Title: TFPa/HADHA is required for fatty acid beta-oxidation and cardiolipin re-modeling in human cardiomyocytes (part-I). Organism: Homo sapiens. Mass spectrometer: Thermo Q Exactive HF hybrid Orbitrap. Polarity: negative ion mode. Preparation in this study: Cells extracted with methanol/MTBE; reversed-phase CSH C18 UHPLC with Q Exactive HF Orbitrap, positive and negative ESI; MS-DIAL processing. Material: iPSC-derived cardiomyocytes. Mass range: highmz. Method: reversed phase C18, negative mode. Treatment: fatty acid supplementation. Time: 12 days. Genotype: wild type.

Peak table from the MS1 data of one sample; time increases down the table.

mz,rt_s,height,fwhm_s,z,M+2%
1760.0084,238,9.4e4,3,1,57
1551.9937,238,8.0e4,2,1,41
1718.3291,238,3.8e4,2,-,-
1775.9810,238,2.2e4,4,1,78
1918.0008,238,2.2e4,2,1,-
1823.0227,238,1.0e5,4,1,-
1795.9843,238,9.1e4,4,1,96
1902.0315,238,5.0e4,3,1,-
1448.9445,238,4.7e4,2,1,32
1896.0169,238,4.3e4,3,-,-
1857.9673,238,3.1e4,3,1,-
1844.0113,238,3.0e4,4,1,-
1898.0173,238,2.6e4,3,-,-
1575.0736,238,2.3e4,2,-,-
1794.9494,238,2.0e4,2,-,-
1678.0400,239,1.2e5,4,1,-
1470.9236,239,5.8e4,2,1,29
1817.9902,239,2.5e4,2,1,-
1878.9839,239,2.4e4,1,1,89
1772.9736,239,2.3e4,2,-,-
1782.0091,239,2.5e4,3,1,41
1809.0109,239,1.8e4,1,-,-
1846.0428,239,8.8e4,2,1,-
1641.0231,239,5.8e4,3,1,-
1786.0281,239,4.0e4,1,1,-
1840.0265,239,3.0e4,3,1,-
1862.0067,239,2.8e4,1,-,-
1663.0029,239,2.5e4,1,1,-
1780.0075,239,2.4e4,1,-,-
1864.0092,239,2.4e4,2,1,-
1929.0453,239,2.1e4,1,-,-
1833.0143,239,2.0e4,2,1,-
1474.9618,240,2.2e4,1,1,-
1690.0224,240,1.1e5,3,1,-
1763.0215,240,3.5e4,7,-,-
1496.9406,240,3.4e4,2,1,-
1578.0094,240,3.1e4,2,1,-
1826.0160,240,3.1e4,5,-,-
1948.0429,240,2.5e4,4,1,-
1732.0895,241,1.4e5,2,1,53
1728.0565,241,8.2e4,3,1,69
1573.0678,241,7.6e4,2,-,-
1767.7826,241,7.1e4,2,1,60
1806.0282,241,6.0e4,3,1,82
1617.0232,241,5.4e4,4,-,-
1223.7435,241,4.5e4,2,-,-
1769.4548,241,3.9e4,2,1,-
1858.0445,241,3.9e4,3,1,91
1817.0498,241,3.6e4,3,-,-
1756.0967,241,3.1e4,2,1,-
1558.0419,241,2.8e4,1,-,-
1279.9967,241,2.0e4,13,-,-
1726.0452,241,1.7e4,4,-,-
1768.3625,241,6.8e4,2,1,60
1769.3088,241,6.2e4,3,-,-
1768.3018,241,5.1e4,2,2,-
1888.0257,241,4.4e4,4,1,72
1767.7042,241,2.7e4,1,-,-
1768.4453,241,2.3e4,2,3,-
1866.0418,241,8.2e4,3,1,71
1604.0245,241,6.1e4,3,-,-
1814.0448,241,5.8e4,3,-,-
1209.7254,241,5.7e4,2,1,39
1683.3479,241,3.6e4,2,1,-
1518.0249,241,3.0e4,3,1,59
1940.0441,241,2.2e4,3,-,-
1766.7381,241,2.1e4,2,-,-
1225.7457,242,1.8e4,3,-,-
1556.0122,242,1.8e4,2,-,-
1780.0391,242,2.4e4,3,1,-
1605.0298,242,6.3e4,3,-,-
1894.0392,242,3.0e4,4,1,77
1812.0380,242,6.3e4,4,1,-
1815.0423,242,2.8e4,2,-,-
1870.0202,242,2.5e4,4,1,-
1891.0215,242,2.3e4,4,1,-
1828.0287,242,2.1e4,6,-,-
1941.0485,242,1.9e4,1,-,-
1848.0266,242,7.3e4,5,1,84
1498.9545,242,3.8e4,2,1,45
1954.0595,242,3.6e4,3,1,70
1786.0566,242,3.3e4,2,-,-
1476.9746,242,2.9e4,3,1,35
1788.0468,242,2.9e4,6,-,-
1877.0400,242,2.5e4,4,-,-
1661.0829,242,2.3e4,6,1,45
1846.0241,242,1.9e4,4,-,-
1930.0111,242,1.8e4,2,1,-
1643.0388,243,1.1e5,2,-,-
1640.0883,243,3.1e4,1,1,-
1911.0084,243,2.2e4,2,1,51
1665.0189,243,6.6e4,2,1,-
1686.9966,243,4.0e4,2,1,-
1824.0262,243,3.5e4,2,-,-
1737.0180,243,3.0e4,2,1,-
1789.0441,243,2.4e4,4,-,-
1817.0820,243,1.9e4,1,-,-
1472.0736,243,1.9e4,2,1,37
1710.9918,243,1.8e4,3,-,-
1557.0410,243,1.7e4,3,-,-
1827.0289,244,2.1e4,6,-,-
1619.0413,244,7.1e4,2,-,-
1534.0724,244,5.2e4,2,1,43
1641.0191,244,4.7e4,2,1,-
1824.0585,244,3.4e4,2,-,-
1662.9983,244,3.0e4,2,1,-
1713.0161,244,2.7e4,3,-,-
1826.0612,244,2.5e4,2,-,-
1801.0196,244,2.5e4,2,1,61
1581.0432,244,2.3e4,3,-,-
1593.0286,244,1.9e4,3,-,-
1630.0429,245,4.4e4,2,1,-
1583.0500,245,2.2e4,2,-,-
1652.0278,245,3.2e4,2,1,-
1275.7975,245,1.9e4,4,-,-
1277.7354,245,2.7e4,3,1,-
1243.7551,248,4.1e4,3,1,27
1303.7776,248,1.9e4,3,1,-
1555.0197,248,2.4e4,2,1,-
1568.0362,248,2.3e4,2,1,-
1690.0059,248,1.8e4,3,-,-
1560.0885,248,1.2e5,2,-,-
1631.0456,248,1.0e5,2,1,57
1684.0941,248,8.5e4,2,1,57
1720.0793,248,5.7e4,2,1,52
1708.0898,248,5.0e4,2,1,46
1606.0351,248,4.7e4,2,1,-
1583.0616,248,4.3e4,2,1,-
1531.0832,248,4.1e4,2,-,-
1658.0792,248,3.9e4,2,1,47
1645.0675,248,3.8e4,2,1,47
1533.0429,248,3.7e4,2,1,-
1681.0686,248,3.6e4,2,-,-
1643.0971,248,3.5e4,2,1,-
1653.0264,248,3.2e4,2,1,-
1629.0256,248,3.2e4,3,-,-
1671.0980,248,3.1e4,2,-,-
1618.0486,248,2.8e4,3,-,-
1582.0623,248,2.6e4,2,-,-
1563.1034,248,2.5e4,2,1,-
1622.0980,248,2.4e4,2,1,41
1509.0445,248,2.3e4,3,-,-
1485.0704,248,2.3e4,2,1,39
1612.0839,248,2.2e4,2,-,-
1730.0775,248,2.2e4,2,1,54
1712.0413,248,2.0e4,2,-,-
1548.0758,248,1.9e4,2,-,-
1544.0331,248,1.7e4,2,1,-
1561.0924,249,1.2e5,2,1,-
1630.0402,249,1.1e5,2,-,-
1494.0285,249,6.5e4,2,1,-
1570.0583,249,4.8e4,2,1,-
1546.0610,249,4.4e4,2,1,-
1530.0830,249,4.2e4,2,-,-
1670.0853,249,3.4e4,3,-,-
1619.0481,249,3.1e4,2,-,-
1499.0822,249,2.8e4,2,1,-
1687.1105,249,1.9e4,2,1,-
1470.0518,249,1.8e4,2,1,-
1518.0231,249,9.6e4,2,1,42
1706.0769,249,6.3e4,2,1,-
1446.0491,249,4.9e4,2,1,-
1648.1116,249,4.8e4,2,1,49
1507.0346,249,4.6e4,2,1,-
1241.7752,249,3.5e4,3,1,-
1628.0188,249,3.3e4,2,-,-
1460.1295,249,3.0e4,2,1,51
1652.0195,249,2.9e4,2,-,-
1532.0844,249,2.0e4,1,-,-
1438.0728,249,1.8e4,2,1,36
1524.1033,249,1.3e5,2,1,47
1594.0577,249,1.1e5,2,1,47
1506.0283,249,2.7e4,2,-,-
1516.0090,249,4.5e4,2,1,-
1425.0173,249,3.9e4,2,1,39
1592.0476,249,3.6e4,2,1,-
1537.0236,249,2.7e4,2,1,48
1501.0482,249,2.7e4,2,1,46
1437.0726,249,2.0e4,2,-,-
1614.0539,249,1.9e4,2,1,-
1515.0243,249,1.9e4,2,-,-
1479.7059,249,4.7e4,2,1,43
1285.6855,250,1.2e5,2,1,31
1361.7174,250,7.4e4,2,1,40
1397.7010,250,4.0e4,2,1,43
1367.6886,250,2.8e4,1,1,34
1823.8527,250,1.8e4,1,1,51
1800.7328,250,1.8e4,2,1,-
1772.7046,250,1.3e5,2,1,58
1797.7310,250,3.3e4,2,1,-
1784.7381,250,1.7e4,2,1,-
1771.7015,251,1.2e5,2,-,-
1781.7299,251,5.5e4,2,1,71
1799.7274,251,3.4e4,2,-,-
1387.7953,251,1.7e4,4,1,32
1381.7073,251,2.0e4,2,-,-
1463.7114,251,2.5e4,2,1,41
1717.9055,251,5.5e4,2,1,58
1423.7149,251,4.9e4,2,1,38
1312.7052,252,1.3e5,2,1,14
1505.7214,252,6.5e4,2,1,37
1849.8673,252,1.9e4,2,1,74
1451.0333,252,1.7e4,2,1,36
1237.6975,252,1.1e5,3,1,62
1393.7046,252,5.4e4,1,1,32
1772.1095,252,3.9e4,2,1,60
1265.7143,252,2.6e4,4,1,-
1603.0072,252,2.4e4,3,-,-
1794.0905,252,2.0e4,2,1,58
1730.0905,252,1.9e4,3,1,76
1618.0799,252,1.0e5,2,1,73
1640.0651,252,5.0e4,2,1,-
1643.0859,252,3.8e4,2,-,-
1272.8498,252,1.9e4,3,-,-
1665.0838,252,1.9e4,3,-,-
1670.0750,252,1.9e4,2,1,-
1247.7248,252,1.1e5,3,1,31
1201.7186,252,8.3e4,3,1,34
1635.0802,252,7.4e4,3,-,-
1544.0408,252,5.6e4,3,1,-
1386.9355,252,5.4e4,3,-,-
1658.0698,252,4.7e4,3,1,-
1329.7282,252,3.5e4,3,1,33
1765.0790,252,3.1e4,3,-,-
1388.9408,252,3.0e4,3,-,-
1740.0298,252,2.1e4,2,1,-
1706.0782,252,2.0e4,3,-,-
1579.9813,252,2.0e4,3,-,-
1759.0947,252,1.7e4,2,1,-
1577.9873,252,1.7e4,2,2,-
1647.0985,253,8.9e4,3,1,19
1594.0525,253,6.1e4,3,-,-
1642.0797,253,5.5e4,2,-,-
1283.7227,253,4.2e4,3,1,33
1586.0179,253,2.7e4,2,-,-
1998.2422,253,2.0e4,2,-,-
1474.0869,253,1.3e5,2,1,45
1634.0751,253,9.8e4,3,-,-
1568.0546,253,6.8e4,3,-,-
1343.7444,253,5.3e4,3,1,32
1387.9387,253,5.0e4,3,-,-
1583.0499,253,4.8e4,3,-,-
1636.0858,253,4.8e4,3,-,-
1624.1050,253,4.4e4,2,1,40
1581.0363,253,3.7e4,3,-,-
1264.7214,253,3.5e4,4,-,-
1542.0474,253,3.3e4,3,1,-
1548.3126,253,3.3e4,2,1,39
1547.8396,253,2.7e4,2,1,49
1534.0458,253,2.6e4,3,1,-
1766.0826,253,2.4e4,2,-,-
1639.0565,253,2.3e4,3,-,-
1779.1035,253,2.0e4,3,1,-
1880.2878,253,2.0e4,2,1,53
1544.8724,253,1.9e4,4,-,-
1526.0699,253,1.8e4,2,-,-
1562.0669,253,1.8e4,3,-,-
1297.8773,253,1.7e4,3,1,-
1756.1216,253,3.2e4,2,1,54
1689.9938,253,1.8e4,3,-,-
1567.0605,254,4.8e4,3,-,-
1595.0606,254,4.3e4,3,-,-
1541.0450,254,3.5e4,3,-,-
1764.0757,254,3.5e4,2,-,-
1622.0932,254,3.0e4,3,-,-
1728.0528,254,2.8e4,3,1,-
1638.0530,254,2.4e4,3,-,-
1604.0111,254,2.3e4,4,1,-
1591.0500,254,2.2e4,2,-,-
1704.0659,254,2.1e4,7,1,-
1677.0562,254,1.8e4,7,1,94
1652.0618,254,1.3e5,2,1,59
1628.0126,254,8.0e4,3,1,88
1559.0543,254,7.4e4,3,1,53
1655.0464,254,6.4e4,3,1,83
1569.0501,254,4.5e4,3,-,-
1734.0688,254,3.7e4,2,1,51
1669.0718,254,3.4e4,3,-,-
1533.0418,254,3.0e4,3,-,-
1556.1015,254,2.7e4,2,1,44
1721.0520,254,2.3e4,2,1,-
1379.9910,254,2.1e4,17,-,-
1420.0740,254,2.0e4,3,1,-
1778.0997,254,1.9e4,3,-,-
1670.0974,254,1.8e4,2,-,-
1592.0390,254,7.1e4,3,1,-
1477.0484,254,4.5e4,4,1,53
1674.0381,254,2.9e4,3,1,77
1273.8545,254,1.8e4,3,1,-
1737.0426,254,1.7e4,2,1,-
1582.0398,254,3.9e4,3,-,-
1749.0891,254,3.4e4,2,-,-
1750.0628,254,2.0e4,3,1,96
1726.0494,254,1.8e4,3,-,-
1724.0456,254,2.0e4,4,-,-
1501.0492,254,5.4e4,3,1,-
1293.8068,254,1.9e4,3,1,-
1305.7376,255,2.6e4,3,1,-
1369.7496,255,2.1e4,3,1,-
1301.7602,255,1.2e5,3,1,32
1304.7308,255,3.7e4,3,-,-
1323.7430,255,3.0e4,2,1,29
1309.7263,255,1.8e4,2,1,-
1527.0654,256,1.2e5,3,-,-
1609.0674,256,5.2e4,5,-,-
1287.7471,256,4.6e4,3,1,32
1680.0807,256,2.0e4,6,1,-
1528.0691,257,1.2e5,3,1,19
1206.7579,257,9.9e4,3,-,-
1613.0654,257,7.8e4,3,1,-
1608.0556,257,4.3e4,5,-,-
1597.0730,257,2.9e4,4,-,-
1740.0363,257,2.4e4,4,1,-
1707.0845,257,1.9e4,3,-,-
1710.0929,257,1.7e4,1,-,-
1642.0893,257,2.5e4,2,-,-
1576.1061,257,1.8e4,5,-,-
1584.0598,257,1.0e5,3,1,64
1721.0819,257,9.2e4,3,-,-
1772.1104,257,8.9e4,3,1,51
1565.0583,257,8.7e4,2,1,44
1610.0742,257,7.8e4,3,-,-
1606.0410,257,6.8e4,3,1,-
1794.0924,257,6.4e4,3,1,60
1553.0784,257,5.9e4,3,1,44
1686.1095,257,5.7e4,3,1,-
1708.0937,257,4.4e4,3,1,-
1768.0746,257,4.2e4,3,1,-
1207.7611,257,4.1e4,3,-,-
1575.1003,257,4.0e4,5,-,-
1596.0621,257,3.8e4,4,-,-
1538.0421,257,2.3e4,3,-,-
1725.0517,257,2.2e4,6,-,-
1803.0656,257,1.8e4,2,1,-
1515.0435,257,1.7e4,6,1,-
1853.0549,257,1.7e4,3,1,-
1623.0281,258,1.7e4,1,1,-
1649.0316,258,1.7e4,2,1,-
1718.0585,258,1.2e5,2,1,69
1620.0445,258,1.0e5,2,1,58
1645.0533,258,6.7e4,2,-,-
1632.0553,258,4.9e4,5,1,-
1692.0390,258,4.6e4,3,-,-
1742.0511,258,2.9e4,5,-,-
1800.0612,258,2.8e4,2,1,60
1724.0689,258,2.5e4,3,-,-
1797.1064,258,2.0e4,2,-,-
1727.0550,258,1.7e4,5,-,-
1642.0198,258,5.9e4,2,1,-
1513.0332,258,3.6e4,2,1,-
1644.0335,258,4.1e4,3,-,-
1314.7760,258,1.8e4,3,1,-
1313.7722,259,2.4e4,3,-,-
1498.0730,259,2.4e4,2,-,-
1668.0392,260,6.9e4,2,1,-
1499.0779,260,2.7e4,2,1,38
1667.0190,260,2.2e4,4,-,-
1821.1171,260,1.9e4,2,1,-
1798.1185,260,1.9e4,2,-,-
1646.0625,260,9.3e4,3,-,-
1371.8049,260,2.8e4,3,1,42
1690.0176,260,2.2e4,3,1,-
1820.1164,260,1.7e4,1,-,-
1524.0860,261,8.3e4,2,1,37
1523.0781,261,2.0e4,2,-,-
1607.0894,261,1.8e4,2,1,-
1693.0476,261,1.2e5,3,-,-
1540.0541,261,8.8e4,3,-,-
1715.0339,261,6.8e4,3,1,-
1587.0461,261,6.0e4,3,-,-
1642.1062,261,4.8e4,3,1,-
1710.0122,261,2.4e4,2,1,50
1594.0149,261,2.3e4,3,-,-
1752.0072,261,2.0e4,3,1,97
1556.1092,261,3.4e4,3,1,41
1504.0640,261,3.2e4,3,1,36
1345.7229,261,2.9e4,2,-,-
1729.0797,261,2.0e4,3,-,-
1226.5781,261,1.8e4,2,1,-
1564.0594,262,1.2e5,2,-,-
1539.0482,262,7.0e4,3,-,-
1541.0598,262,6.4e4,3,1,25
1717.0420,262,6.1e4,3,-,-
1777.0634,262,5.1e4,3,1,-
1518.0778,262,5.0e4,2,1,42
1623.0338,262,4.5e4,2,1,-
1571.0352,262,3.8e4,3,1,65
1614.0745,262,3.5e4,3,-,-
1389.7490,262,3.4e4,3,-,-
1375.7327,262,3.3e4,2,-,-
1651.0547,262,2.5e4,3,1,-
1346.7078,262,2.3e4,2,-,-
1626.0247,262,2.1e4,3,-,-
1709.0090,262,2.0e4,2,-,-
1555.0877,262,1.9e4,3,-,-
1593.0063,262,1.8e4,3,-,-
1293.7296,262,1.2e5,2,1,35
1955.2735,262,5.1e4,2,1,-
1283.7027,262,3.6e4,2,1,-
1329.7115,262,2.4e4,2,1,55
